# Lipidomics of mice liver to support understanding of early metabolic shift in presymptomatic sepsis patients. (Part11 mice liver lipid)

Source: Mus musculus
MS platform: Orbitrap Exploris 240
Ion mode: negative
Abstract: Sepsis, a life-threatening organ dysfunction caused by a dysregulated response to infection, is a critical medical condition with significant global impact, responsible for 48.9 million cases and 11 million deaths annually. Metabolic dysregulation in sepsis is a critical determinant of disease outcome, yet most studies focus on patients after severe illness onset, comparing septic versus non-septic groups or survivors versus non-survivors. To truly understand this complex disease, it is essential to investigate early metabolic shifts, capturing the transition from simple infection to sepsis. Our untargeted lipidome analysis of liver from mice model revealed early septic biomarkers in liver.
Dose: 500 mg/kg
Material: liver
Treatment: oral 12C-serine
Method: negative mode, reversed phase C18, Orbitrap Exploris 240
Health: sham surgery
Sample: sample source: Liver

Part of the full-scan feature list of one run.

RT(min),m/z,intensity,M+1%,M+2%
4.43,1117.211,2.4e5,46,35
4.43,521.082,2.4e5,48,27
4.43,1115.213,2.2e5,77,-
4.43,855.502,1.8e5,-,-
4.43,565.090,1.4e5,54,95
4.43,297.153,1.3e5,-,-
4.43,299.026,1.2e5,-,-
4.44,593.122,1.1e6,49,41
4.44,1189.250,1.0e6,57,36
4.44,1097.201,6.8e5,-,-
4.44,769.148,6.5e5,61,44
4.44,784.050,5.3e5,58,48
4.44,788.075,4.0e5,73,82
4.44,815.973,3.9e5,53,50
4.44,780.044,2.3e5,53,-
4.44,297.047,2.1e5,-,-
4.44,786.999,2.1e5,56,59
4.44,771.109,1.9e5,54,72
4.44,729.026,1.4e5,65,62
4.44,834.034,1.4e5,55,51
4.44,761.997,1.4e5,68,-
4.44,739.012,1.3e5,-,-
4.45,805.076,6.9e5,61,51
4.45,953.122,4.7e5,87,86
4.45,824.004,3.1e5,82,93
4.45,813.975,2.9e5,76,-
4.45,718.995,2.5e5,39,78
4.45,800.104,1.6e5,-,-
4.45,768.073,1.4e5,-,-
4.46,753.964,7.5e5,48,110
4.46,757.959,4.8e5,48,36
4.46,798.099,2.0e5,-,-
4.46,776.971,1.3e5,-,-
4.46,706.024,1.3e5,-,-
4.47,695.130,7.9e5,50,34
4.49,618.477,6.4e5,39,10
4.49,564.344,5.0e5,42,11
4.49,346.177,1.3e5,-,-
4.50,205.840,1.7e5,-,-
4.56,789.144,3.3e5,72,60
4.58,519.103,2.1e5,51,32
4.59,725.122,4.0e5,60,44
4.60,795.147,1.6e5,72,78
4.63,829.134,1.1e6,72,59
4.63,848.058,3.7e5,76,85
4.63,669.120,3.0e5,63,46
4.63,579.070,2.9e5,58,41
4.63,858.087,2.7e5,66,60
4.65,219.845,3.1e5,-,-
4.65,618.477,2.1e5,40,-
4.65,221.842,1.9e5,-,-
4.65,207.837,1.8e5,-,-
4.65,574.451,1.3e5,36,-
4.68,695.129,3.6e5,61,-
4.68,881.518,2.2e5,-,-
4.70,920.029,3.4e5,-,-
4.70,905.061,3.2e5,-,-
4.70,917.167,2.7e5,-,-
4.70,918.032,2.4e5,-,-
4.70,919.168,1.7e5,-,-
4.70,294.885,1.7e5,-,-
4.72,904.115,6.4e5,-,-
4.72,944.065,3.0e5,-,-
4.72,502.859,2.9e5,-,-
4.72,888.052,2.5e5,-,-
4.73,203.082,7.6e5,-,-
4.73,872.184,4.8e5,-,-
4.73,879.157,4.6e5,-,-
4.73,508.876,4.5e5,-,-
4.73,847.161,3.9e5,-,-
4.74,837.174,6.9e5,-,-
4.74,243.053,4.2e5,-,-
4.74,841.170,3.6e5,-,-
4.74,922.028,3.6e5,-,-
4.75,923.141,8.6e5,-,-
4.75,925.141,8.2e5,51,-
4.75,203.074,7.4e5,-,-
4.75,886.123,6.6e5,-,-
4.75,783.188,6.3e5,60,-
4.75,847.206,4.3e5,-,-
4.75,200.802,3.8e5,-,-
4.75,576.862,3.5e5,-,-
4.75,857.115,3.4e5,-,-
4.75,378.918,3.3e5,-,-
4.76,828.196,9.8e5,-,-
4.76,903.116,9.5e5,-,-
4.76,839.173,8.0e5,-,-
4.76,201.071,7.4e5,-,-
4.76,887.120,6.8e5,65,-
4.76,838.175,6.5e5,-,-
4.76,871.184,6.3e5,-,-
4.76,570.846,5.3e5,-,-
4.76,941.146,5.2e5,79,82
4.76,859.116,4.7e5,-,-
4.76,507.120,4.0e5,-,-
4.76,848.160,3.7e5,-,-
4.76,921.029,2.9e5,-,-
4.77,440.888,6.1e5,-,-
4.77,845.164,5.1e5,-,-
4.77,310.931,4.9e5,-,-
4.77,311.169,2.7e5,-,-
4.80,924.143,6.4e5,-,-
4.80,942.068,2.9e5,-,-
4.80,890.172,1.7e5,-,-
4.81,902.114,1.1e6,-,-
4.81,904.112,6.7e5,-,-
4.81,920.029,3.7e5,-,-
4.81,618.476,3.4e5,-,-
4.81,944.065,3.3e5,-,-
4.81,907.060,3.1e5,-,-
4.81,918.167,3.0e5,-,-
4.81,919.032,2.5e5,-,-
4.81,880.059,1.7e5,-,-
4.83,819.517,1.1e6,50,15
4.83,857.517,2.5e5,-,-
4.83,893.156,2.4e5,87,-
4.85,922.029,2.3e5,-,-
4.85,804.103,1.2e5,53,-
4.86,695.129,5.0e5,54,33
4.90,974.019,1.6e5,-,-
4.90,788.147,1.5e5,-,-
4.91,857.131,9.6e5,81,56
4.91,806.134,6.3e5,78,72
4.91,699.094,6.2e5,50,49
4.91,905.980,5.0e5,56,68
4.91,919.165,4.2e5,71,53
4.91,581.049,3.9e5,29,20
4.91,903.979,3.2e5,80,-
4.91,653.088,2.2e5,-,-
4.91,718.106,1.9e5,63,-
4.91,918.090,1.7e5,59,43
4.91,321.904,1.4e5,-,-
4.91,963.991,1.4e5,96,-
4.91,872.065,1.4e5,-,-
4.91,430.860,1.3e5,-,-
4.92,924.038,9.4e5,62,70
4.92,955.095,3.3e5,-,-
4.92,956.096,3.3e5,85,34
4.92,934.067,2.6e5,79,49
4.92,938.090,2.6e5,68,68
4.92,930.060,2.5e5,-,-
4.92,717.105,2.4e5,-,-
4.92,949.121,2.3e5,59,-
4.92,965.990,2.2e5,69,-
4.92,976.018,1.8e5,-,-
4.92,941.088,1.7e5,-,-
4.92,975.020,1.7e5,-,-
4.92,874.071,1.6e5,-,-
4.92,743.486,1.6e5,-,-
4.92,873.071,1.4e5,-,-
4.92,939.014,1.2e5,-,-
4.93,871.008,3.5e5,69,37
4.93,869.009,2.9e5,65,-
4.93,787.147,2.7e5,-,-
4.93,881.038,1.3e5,-,-
4.94,799.140,4.1e5,-,-
4.94,654.089,1.3e5,-,-
4.95,801.140,2.4e5,36,-
4.95,891.099,1.4e5,-,-
4.97,890.098,1.5e5,-,-
5.00,793.168,2.0e5,73,-
5.00,739.156,1.3e5,53,39
5.03,829.134,2.6e5,84,59
5.03,922.560,2.4e5,54,23
5.04,784.492,3.2e5,51,13
5.06,848.544,6.7e5,56,15
5.09,803.104,2.3e5,73,66
5.09,919.076,1.8e5,77,56
5.09,849.111,1.5e5,70,62
5.10,859.130,1.9e5,68,63
5.11,728.108,1.0e6,58,66
5.11,219.845,5.7e5,-,-
5.11,207.837,3.5e5,-,-
5.11,249.978,3.4e5,-,-
5.11,221.842,3.2e5,-,-
5.11,205.840,3.1e5,-,-
5.11,215.868,3.0e5,-,-
5.11,235.926,2.8e5,-,-
5.11,225.897,2.4e5,-,-
5.11,902.113,2.2e5,-,-
5.11,239.949,1.9e5,-,-
5.11,817.157,1.9e5,75,71
5.11,229.920,1.7e5,-,-
5.11,217.866,1.6e5,-,-
5.11,231.932,1.4e5,-,-
5.11,904.110,1.4e5,-,-
5.11,207.976,1.4e5,-,-
5.12,708.021,1.0e6,50,19
5.12,588.466,7.7e5,37,10
5.12,738.135,7.3e5,64,44
5.12,695.995,4.7e5,51,49
5.12,953.122,4.2e5,83,79
5.12,693.997,3.6e5,45,-
5.12,764.037,2.9e5,66,79
5.12,662.084,2.9e5,68,40
5.12,712.058,2.7e5,-,-
5.12,774.066,1.8e5,70,58
5.12,727.032,1.8e5,-,-
5.12,702.030,1.7e5,-,-
5.12,999.130,1.6e5,79,87
